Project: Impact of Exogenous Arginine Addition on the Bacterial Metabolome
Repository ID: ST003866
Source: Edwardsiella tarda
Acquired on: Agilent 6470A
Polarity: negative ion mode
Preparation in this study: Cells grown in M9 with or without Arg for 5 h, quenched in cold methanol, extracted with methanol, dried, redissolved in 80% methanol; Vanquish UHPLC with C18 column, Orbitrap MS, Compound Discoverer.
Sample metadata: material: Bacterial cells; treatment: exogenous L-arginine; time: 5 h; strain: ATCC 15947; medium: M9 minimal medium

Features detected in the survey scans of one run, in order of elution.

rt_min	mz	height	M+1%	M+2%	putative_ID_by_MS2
5.26	151.039	6.7e6	9	-	C8H7O3-
5.27	430.011	7.9e6	30	-
5.27	415.535	3.9e6	27	-
5.28	368.121	4.5e6	16	-
5.29	181.050	1.2e7	9	-
5.30	145.050	7.8e6	6	-
5.31	617.331	4.8e6	37	8
5.31	487.116	3.8e6	20	-
5.32	570.326	6.7e6	26	6	C25H44N7O8-
5.34	399.100	1.6e8	17	4
5.34	171.011	1.5e7	8	5
5.34	467.087	7.2e6	18	-	C14H25N2NaO10PS-
5.34	650.316	3.6e6	33	9
5.35	699.297	8.1e6	32	6
5.37	293.101	9.1e6	11	-	C11H13N6O4-
5.37	134.046	4.1e6	-	-
5.38	235.926	9.5e6	4	-
5.38	138.055	3.9e6	-	-
5.42	137.023	1.1e7	8	-
5.42	209.004	3.8e6	-	-
5.43	530.247	7.5e6	22	-
5.44	358.198	5.5e6	18	-	C16H28N3O6-
5.44	583.310	3.8e6	33	-
5.44	592.263	3.7e6	32	-	C27H38N5O10-
5.44	499.124	3.6e6	23	-
5.45	326.208	5.8e6	20	-	C16H28N3O4-
5.47	149.023	4.1e6	-	-
5.48	165.019	2.9e7	9	-	C8H5O4-
5.48	856.454	3.4e6	40	-
5.49	505.230	7.9e6	26	-	C24H33N4O8-
5.51	144.066	2.0e7	7	-
5.52	175.060	2.8e7	8	-
5.53	129.055	9.5e7	-	-
5.53	130.991	8.5e6	-	-
5.53	194.988	6.5e6	-	-
5.53	159.065	5.8e6	-	-
5.53	530.283	5.0e6	27	-	C23H40N5O9-
5.54	121.028	3.5e8	9	1
5.54	277.122	6.8e6	12	-
5.55	614.352	3.6e6	23	-
5.56	226.994	8.1e6	-	-	C5H2F7O2-
5.57	178.050	9.9e6	9	-
5.57	121.004	4.4e6	-	-
5.57	372.214	3.8e6	19	-
5.58	340.224	8.3e6	17	-	diprotin A, C17H31N3O4 [M-H]-
5.58	241.010	6.9e6	8	-	C6H4F7O2-
5.59	129.055	1.9e8	7	1
5.59	197.042	1.6e7	8	-
5.59	255.052	8.6e6	14	-
5.59	486.257	8.0e6	24	-	C21H36N5O8-
5.60	400.174	1.7e7	17	-
5.60	368.148	6.3e6	16	-
5.60	722.338	5.7e6	35	-
5.61	186.113	1.5e7	9	-
5.61	383.159	1.3e7	15	-
5.62	163.039	4.6e7	11	-
5.62	157.050	7.2e6	-	-
5.62	342.239	3.5e6	19	-	C17H32N3O4-
5.62	299.015	3.3e6	-	-
5.63	231.027	8.3e6	10	-
5.63	135.044	7.4e6	-	-
5.63	167.034	6.8e6	-	-
5.63	225.007	4.8e6	-	-
5.64	358.198	1.2e7	18	-
5.65	371.147	6.8e6	16	-
5.65	144.922	4.2e6	-	-
5.65	162.998	4.2e6	-	-
5.65	250.994	4.1e6	-	-
5.66	354.132	4.9e6	13	-
5.67	149.023	1.9e7	8	-	C8H5O3-
5.67	172.097	7.2e6	-	-
5.68	217.011	3.7e6	-	-	C9H6NaO5-
5.69	168.989	4.8e7	3	-
5.69	212.979	2.5e7	4	-	C4HF7O2 [M-H]-
5.69	329.124	6.8e6	17	-	C15H21O8-
5.69	283.118	4.1e6	-	-
5.70	558.315	2.5e7	28	6	C25H44N5O9-
5.70	580.296	4.1e6	28	-
5.70	280.952	4.0e6	-	-
5.70	672.336	3.3e6	47	-
5.71	392.182	4.0e6	21	-
5.72	197.081	2.0e7	10	-	C10H13O4-
5.72	173.081	1.7e7	8	-	Suberic acid, C8H14O4 [M-H]-
5.72	153.091	1.4e7	9	-
5.72	273.017	7.9e6	-	-
5.72	265.069	6.3e6	9	-
5.72	195.063	4.4e6	-	-
5.72	179.034	4.3e6	-	-
5.73	299.078	1.2e7	14	-
5.74	157.086	9.2e6	8	-	C8H13O3-
5.75	165.055	4.7e7	11	-
5.75	131.070	3.6e7	6	-
5.75	199.058	5.4e6	-	-
5.76	233.043	6.7e6	-	-	C10H10NaO5-
5.76	119.049	5.3e6	-	-
5.76	317.004	3.7e6	-	-
5.78	183.066	6.6e7	11	-
5.78	144.044	3.3e7	10	-
5.78	139.075	1.3e7	9	-
5.78	251.053	6.1e6	10	-	C10H12NaO6-
5.78	273.035	5.1e6	-	-
5.78	170.986	4.2e6	-	-
5.78	286.996	3.8e6	-	-
5.78	274.995	3.7e6	-	-
5.78	567.351	3.7e6	30	-
5.78	301.010	3.6e6	-	-
5.79	259.001	1.2e7	7	-
5.79	283.083	3.3e6	-	-
5.84	171.066	2.3e7	9	-	C8H11O4-
5.84	518.618	1.1e7	48	-
5.84	127.075	5.5e6	-	-
5.84	230.082	4.7e6	-	-
5.84	570.351	4.1e6	29	-	C27H48N5O8-
5.84	280.952	3.6e6	-	-
5.85	221.946	1.9e7	4	-
5.85	180.988	1.5e7	-	-
5.85	244.985	1.2e7	-	-
5.85	319.001	5.1e6	-	-
5.85	182.987	5.0e6	-	-
5.86	168.102	8.3e6	-	-
5.86	343.139	4.1e6	19	-
5.86	289.010	3.9e6	-	-
5.87	193.050	6.7e6	11	-	C10H9O4-
5.87	117.927	6.3e6	-	-
5.87	230.988	4.5e6	-	-
5.88	138.019	6.6e7	6	-
5.88	225.061	3.9e6	-	-
5.89	116.927	5.1e7	-	-
5.89	241.073	3.9e7	12	-
5.89	291.007	1.3e7	10	-
5.89	276.991	1.1e7	7	-
5.89	323.013	1.0e7	9	-
5.89	192.988	9.2e6	-	-
5.89	309.060	7.8e6	13	-
5.89	277.066	6.0e6	-	-
5.89	305.023	5.9e6	-	-
5.89	125.096	4.3e6	-	-
5.89	349.011	3.7e6	-	-
5.89	377.047	3.6e6	-	-
5.90	187.097	8.7e7	12	-
5.90	209.079	3.0e7	9	-
5.90	173.081	6.8e6	-	-
5.90	351.008	5.7e6	-	-
5.90	333.017	4.5e6	-	-
5.90	381.018	3.4e6	-	-
5.91	321.017	3.8e6	-	-
5.92	171.102	7.3e7	10	-
5.92	239.090	9.3e6	11	-
5.92	186.113	7.0e6	11	-	C9H16NO3-
5.92	203.128	6.6e6	-	-
5.92	271.116	5.6e6	-	-
5.92	254.101	5.1e6	-	-
5.92	220.984	3.7e6	-	-
5.92	214.993	3.6e6	-	-
5.92	248.979	3.6e6	-	-
5.92	271.001	3.4e6	-	-
5.93	189.016	5.3e6	-	-
5.93	671.399	3.9e6	31	-
5.94	144.066	4.0e7	7	-
5.94	116.049	2.5e7	9	-
5.94	178.050	1.1e7	11	-
5.94	188.071	5.7e6	13	-
5.94	337.029	4.7e6	-	-
5.94	367.002	3.7e6	-	-
5.95	212.054	4.2e6	-	-
5.95	137.060	3.4e6	-	-
5.96	214.144	1.3e7	11	-
5.97	183.004	1.1e7	6	-
5.97	228.989	5.0e6	-	-
5.97	224.995	3.8e6	-	-
5.98	247.000	6.0e6	-	-	C8H2F7O-
5.98	218.986	3.8e6	-	-
6.00	179.034	4.8e6	-	-
6.01	245.002	3.6e6	-	-
6.02	137.023	1.3e8	8	-
6.02	205.011	9.6e6	-	-	C8H6NaO5-
6.02	262.976	4.6e6	-	-
6.02	297.037	3.4e6	-	-
6.03	298.943	2.0e8	5	5
6.03	302.984	3.9e6	-	-
6.03	272.997	3.3e6	-	-
6.04	336.992	4.2e6	-	-
6.04	279.006	4.1e6	-	-
6.04	348.992	3.4e6	-	-
6.05	339.007	6.0e6	-	-
6.06	307.001	4.5e6	-	-
6.06	242.986	4.1e6	-	-
6.07	204.989	5.8e6	-	-
6.07	222.999	3.4e6	-	-
6.08	165.055	4.6e6	-	-
6.09	201.113	2.6e7	10	-	Sebacic acid, C10H18O4 [M-H]-
6.09	223.095	8.9e6	-	-
6.10	308.998	1.0e7	9	-
6.10	207.066	5.3e6	-	-	C11H11O4-
6.10	368.998	5.0e6	-	-
6.10	236.995	4.0e6	-	-
6.11	300.991	4.4e6	-	-
6.11	254.986	3.3e6	-	-
6.12	296.997	7.7e6	-	-
6.12	236.096	6.3e6	-	-
6.12	185.117	5.8e6	-	-
6.12	303.007	3.5e6	-	-
6.12	269.002	3.5e6	-	-
6.13	264.991	8.6e6	-	-
6.13	355.020	7.2e6	-	-
6.13	415.020	3.8e6	-	-
6.13	248.995	3.5e6	-	-
6.14	373.010	8.7e6	11	-
6.14	387.026	5.5e6	-	-
6.14	401.004	5.0e6	19	-
6.14	383.014	4.7e6	-	-
6.14	294.982	4.6e6	-	-
6.14	371.014	4.5e6	-	-
6.14	324.991	4.1e6	-	-
6.14	399.008	3.6e6	-	-
6.15	228.160	3.3e7	12	-	C12H22NO3-
6.15	296.148	4.4e6	-	-	C13H23NNaO5-
6.15	262.994	4.2e6	-	-	C8H2F7O2-
6.15	299.026	4.0e6	22	-
6.15	163.039	3.7e6	-	-
6.17	341.004	9.8e6	-	-
6.17	284.997	4.2e6	-	-
6.17	329.003	3.8e6	-	-
6.18	135.044	5.1e6	-	-
6.18	203.032	4.5e6	-	-
6.18	419.032	3.7e6	-	-
6.19	152.034	6.5e6	-	-
6.21	405.016	6.5e6	-	-
6.21	223.097	5.4e6	-	-
6.21	353.004	3.8e6	-	-
6.22	283.001	3.6e6	-	-
6.25	320.997	4.3e6	-	-
6.26	281.002	3.6e6	-	-
6.26	361.010	3.3e6	-	-
6.28	268.984	4.2e6	-	-
6.29	215.128	1.8e7	12	-	C11H19O4-
6.29	340.153	8.1e6	14	-	C13H27NO7P-
6.29	356.998	6.2e6	-	-
6.29	391.001	5.8e6	-	-
6.29	389.004	4.2e6	-	-
6.29	421.011	3.6e6	-	-
6.30	237.110	6.3e6	-	-
6.30	326.988	4.7e6	-	-
6.30	418.995	3.4e6	-	-
6.31	165.091	1.3e8	-	-
6.31	437.023	4.9e6	-	-
6.31	221.081	3.8e6	-	-
6.32	256.985	6.6e6	-	-
6.33	165.091	2.7e8	12	-
6.33	211.097	8.8e6	-	-	C11H15O4-
6.33	149.060	5.9e6	-	-
6.33	384.179	4.8e6	-	-
6.33	310.014	4.3e6	-	-
6.33	385.010	3.4e6	-	-
6.34	199.133	6.8e6	-	-
6.34	179.070	5.0e6	-	-
6.34	465.017	3.8e6	-	-
6.35	423.007	5.8e6	-	-
6.35	433.011	5.2e6	14	-
6.35	469.029	4.2e6	-	-
6.35	305.003	3.8e6	-	-
6.35	440.998	3.4e6	-	-
6.35	483.008	3.3e6	-	-
6.36	242.176	1.4e8	15	1	C13H24NO3-
6.36	310.163	2.1e7	15	-	C14H25NNaO5-
6.36	264.158	1.1e7	15	-
6.36	455.013	4.9e6	-	-
6.36	378.150	4.3e6	-	-
6.36	451.001	3.7e6	-	-
6.36	280.985	3.5e6	-	-
6.37	374.989	4.2e6	-	-
6.38	377.004	3.9e6	21	95
6.39	358.994	7.3e6	-	-
6.39	227.128	5.9e6	-	-	C12H19O4-
6.41	435.957	2.4e7	8	8
6.41	289.105	5.9e6	15	-
6.41	221.118	4.3e6	-	-
6.42	314.988	3.7e6	-	-
6.43	426.145	7.8e6	21	-	C17H24N5O6S-
6.43	248.097	4.3e6	-	-
6.44	253.144	1.1e7	14	-	C14H21O4-
6.44	209.154	9.1e6	13	-
6.44	321.131	5.0e6	-	-	C15H22NaO6-
6.44	211.133	4.8e6	-	-
6.45	374.245	1.3e8	24	3
6.45	420.251	5.2e7	24	4
6.47	487.020	4.0e6	-	-
6.48	193.086	1.3e7	11	-
6.48	207.102	1.3e7	14	-
6.48	251.092	4.4e6	-	-
6.52	229.144	1.2e7	11	-
6.53	251.126	4.6e6	-	-
6.55	484.268	1.1e7	25	-
6.56	318.981	4.0e6	-	-
6.60	463.283	1.4e7	25	-	C23H44O7P-
6.61	248.097	6.0e6	-	-	C11H14N5S-
6.63	455.241	7.0e6	23	-
6.67	180.972	1.4e7	4	-
6.67	309.171	8.0e6	18	-
6.72	293.176	1.5e7	19	-
6.72	236.105	6.8e6	12	-
6.72	361.163	6.0e6	16	-
6.72	239.128	5.3e6	-	-
6.72	221.154	4.0e6	-	-
6.72	195.138	3.7e6	-	-
6.78	243.160	8.1e6	15	-
6.83	263.165	7.1e6	19	-	C16H23O3-
6.85	464.242	3.7e7	23	-
6.85	532.229	5.7e6	24	-
6.86	270.207	3.4e6	-	-
6.93	466.258	5.0e7	24	4	C21H41NO8P-
6.93	534.245	8.4e6	22	-
6.97	285.126	3.5e7	16	2
6.97	435.215	1.1e7	23	-
6.97	353.113	4.3e6	19	-
7.00	112.984	6.9e7	-	-
7.00	194.082	3.5e7	12	-
7.00	248.960	2.0e7	-	-
7.00	283.191	3.5e6	18	-
7.03	287.223	6.9e6	19	-	C16H31O4-
7.06	437.231	1.6e7	22	3
7.21	269.131	6.7e6	15	-
7.21	352.226	4.3e6	16	-
7.25	266.103	1.0e7	14	-
7.31	112.985	6.5e7	-	-
7.31	233.154	1.0e7	15	-
7.37	112.985	6.1e7	-	-
7.41	112.985	6.1e7	-	-
7.41	452.922	4.9e6	-	-
7.42	174.955	1.7e7	-	-
7.42	242.943	5.6e6	-	-
7.43	130.943	2.9e7	-	-
7.43	463.283	1.8e7	25	4	C23H44O7P-
7.43	316.948	1.6e7	-	-
7.43	396.215	1.5e7	20	3
7.43	144.922	4.1e6	-	-
7.43	310.931	3.9e6	-	-
7.43	378.918	3.4e6	-	-
7.46	112.985	6.8e7	-	-
7.46	116.920	4.7e6	-	-
7.59	112.985	6.6e7	-	-
7.59	484.233	3.6e7	23	4
7.59	552.219	3.6e6	23	-
7.61	396.216	3.0e7	19	3
7.61	464.202	4.7e6	23	-
7.66	112.985	6.3e7	-	-
7.67	221.154	5.9e6	14	-
7.69	422.232	7.6e7	25	4
7.69	490.219	1.5e7	23	3
7.69	225.185	5.9e6	17	-
7.69	558.206	4.1e6	23	-
7.72	112.985	6.5e7	-	-
7.72	130.943	2.9e7	-	-
7.78	112.985	6.4e7	-	-
7.78	384.935	8.4e6	-	-
7.81	453.226	1.1e7	-	-
7.83	112.985	6.1e7	-	-
7.85	367.189	4.3e6	18	-	C16H32O7P-
7.87	422.232	1.7e8	23	4
7.87	490.219	2.8e7	22	4
7.87	558.206	7.3e6	23	5
7.87	225.185	4.6e6	17	-
7.87	626.194	3.8e6	24	5
7.88	130.943	2.9e7	-	-
7.89	466.257	2.1e7	23	4	C21H41NO8P-
7.92	250.145	1.2e7	-	-
8.00	249.153	5.3e7	14	5
8.00	317.140	5.1e6	12	5
8.01	367.188	3.9e6	16	-	C16H32O7P-
8.03	130.943	2.8e7	-	-
8.03	453.226	1.4e7	23	4
8.04	112.984	6.2e7	-	-
8.10	586.300	6.3e6	27	5
8.10	497.252	6.1e6	23	5
8.13	265.148	5.5e7	14	5
8.13	297.152	4.9e6	17	5
8.13	333.135	4.7e6	14	4
8.18	393.205	3.7e7	21	3
8.18	225.185	4.9e6	14	-
8.18	461.192	4.2e6	22	4
8.23	106.062	5.1e6	-	-
8.25	130.943	3.6e7	-	-
8.26	424.247	8.5e8	20	3
8.26	492.235	8.2e7	23	4
8.26	227.201	6.2e7	15	1
8.26	560.221	1.6e7	26	5
8.26	849.502	1.4e7	45	11
8.26	106.062	1.0e7	-	-
8.26	628.209	7.7e6	26	6
8.26	524.171	7.4e6	30	7
8.26	871.484	6.2e6	50	12
8.26	106.064	3.6e6	-	-
8.26	482.204	3.3e6	21	27
8.27	696.197	3.5e6	30	-
8.30	586.299	1.1e7	29	6
8.30	436.245	4.2e6	26	-
8.33	437.230	6.4e6	25	4
8.33	612.315	6.3e6	27	7	C27H51NO12P-
8.35	393.205	3.3e7	21	3
8.38	112.985	5.5e7	-	-
